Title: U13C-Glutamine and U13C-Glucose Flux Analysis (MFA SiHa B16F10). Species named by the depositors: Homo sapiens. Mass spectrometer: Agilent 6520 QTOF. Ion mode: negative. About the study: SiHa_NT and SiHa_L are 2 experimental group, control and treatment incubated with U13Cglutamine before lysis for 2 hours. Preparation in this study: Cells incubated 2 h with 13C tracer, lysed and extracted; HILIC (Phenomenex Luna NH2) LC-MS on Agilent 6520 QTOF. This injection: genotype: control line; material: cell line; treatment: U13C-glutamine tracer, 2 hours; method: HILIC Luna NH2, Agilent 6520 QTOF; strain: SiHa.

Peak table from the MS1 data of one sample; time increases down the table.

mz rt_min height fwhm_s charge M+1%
304.936 12.22 1.4e3 38 - -
546.882 12.22 1.2e3 6 - -
217.027 12.22 9.9e2 13 - -
227.202 12.24 1.2e3 22 - -
464.902 12.25 1.3e3 10 - -
359.095 12.25 1.2e3 29 - -
146.028 12.27 2.3e3 35 - -
380.928 12.27 1.3e3 30 - -
174.105 12.27 1.2e3 28 - -
257.046 12.29 2.0e3 32 - -
288.970 12.29 1.2e3 18 - -
308.099 12.34 2.7e3 29 - -
440.931 12.34 2.4e3 10 - -
277.095 12.34 1.2e3 6 - -
192.070 12.35 1.3e3 64 - -
337.109 12.37 1.6e3 42 - -
594.796 12.37 1.3e3 10 - -
462.915 12.37 1.2e3 15 - -
546.876 12.37 1.0e3 12 - -
286.911 12.37 1.0e3 13 - -
178.982 12.39 1.6e3 129 - -
292.895 12.39 1.3e3 27 - -
262.942 12.39 1.2e3 22 - -
131.082 12.40 3.4e3 54 - -
277.093 12.40 1.6e3 23 - -
247.983 12.42 1.1e3 39 - -
287.046 12.44 2.1e3 5 - -
362.969 12.45 2.3e3 27 - -
464.896 12.45 1.2e3 12 - -
458.907 12.45 1.2e3 47 - -
287.048 12.47 2.3e3 21 - -
392.936 12.47 2.2e3 57 - -
302.949 12.49 1.6e3 106 - -
331.268 12.49 1.1e3 41 - -
428.850 12.50 1.0e3 27 - -
376.905 12.52 2.0e3 67 - -
406.159 12.54 1.3e3 55 - -
416.893 12.55 1.0e3 33 - -
336.960 12.57 1.6e3 43 - -
310.933 12.59 3.4e3 48 - -
164.974 12.59 2.2e3 52 - -
180.955 12.59 1.5e3 30 - -
238.958 12.60 1.7e3 72 - -
258.985 12.62 2.9e3 45 - -
289.066 12.62 1.5e3 84 - -
304.931 12.62 1.4e3 44 - -
380.923 12.62 1.3e3 17 - -
341.037 12.62 1.1e3 21 - -
440.942 12.65 1.5e3 18 - -
320.903 12.65 1.1e3 20 - -
286.907 12.65 1.1e3 14 - -
407.013 12.65 9.9e2 37 - -
391.288 12.67 1.6e3 57 - -
464.893 12.67 1.0e3 11 - -
178.059 12.68 1.3e3 45 - -
298.922 12.70 1.0e3 32 - -
450.840 12.70 1.0e3 7 - -
427.017 12.72 1.8e3 4 - -
94.981 12.73 2.4e3 138 - -
193.053 12.73 1.3e3 4 - -
233.047 12.73 1.2e3 16 - -
200.962 12.73 1.0e3 50 - -
336.907 12.75 1.7e3 45 - -
358.890 12.75 1.5e3 6 - -
216.922 12.75 1.1e3 21 - -
612.795 12.77 1.3e3 45 - -
267.071 12.77 1.1e3 23 - -
275.105 12.77 1.1e3 41 - -
285.099 12.78 1.8e3 43 - -
222.929 12.78 1.6e3 63 - -
428.847 12.78 1.0e3 7 - -
155.947 12.80 1.6e3 87 - -
422.991 12.80 1.0e3 16 - -
176.929 12.82 1.7e3 70 - -
824.722 12.82 1.2e3 30 - -
534.813 12.82 1.2e3 53 - -
594.788 12.82 1.0e3 11 - -
177.984 12.83 1.9e3 131 - -
211.075 12.83 1.1e3 13 - -
428.851 12.83 1.0e3 34 - -
450.980 12.85 1.6e3 14 - -
427.017 12.87 1.5e3 10 - -
506.831 12.87 1.4e3 44 - -
301.050 12.87 1.2e3 33 - -
204.914 12.88 1.5e3 27 - -
344.867 12.90 9.9e2 38 - -
298.918 12.92 1.0e3 8 - -
392.935 12.92 1.0e3 17 - -
352.861 12.95 1.5e3 40 - -
368.884 12.95 1.1e3 16 - -
286.901 12.95 1.0e3 12 - -
512.832 12.97 1.2e3 32 - -
540.824 12.97 1.2e3 35 - -
310.932 12.98 2.6e3 12 - -
158.951 12.98 1.3e3 36 - -
216.923 12.98 1.1e3 11 - -
180.951 13.00 1.7e3 21 - -
328.890 13.00 1.6e3 38 - -
202.052 13.00 1.1e3 20 - -
134.973 13.02 2.2e3 48 - -
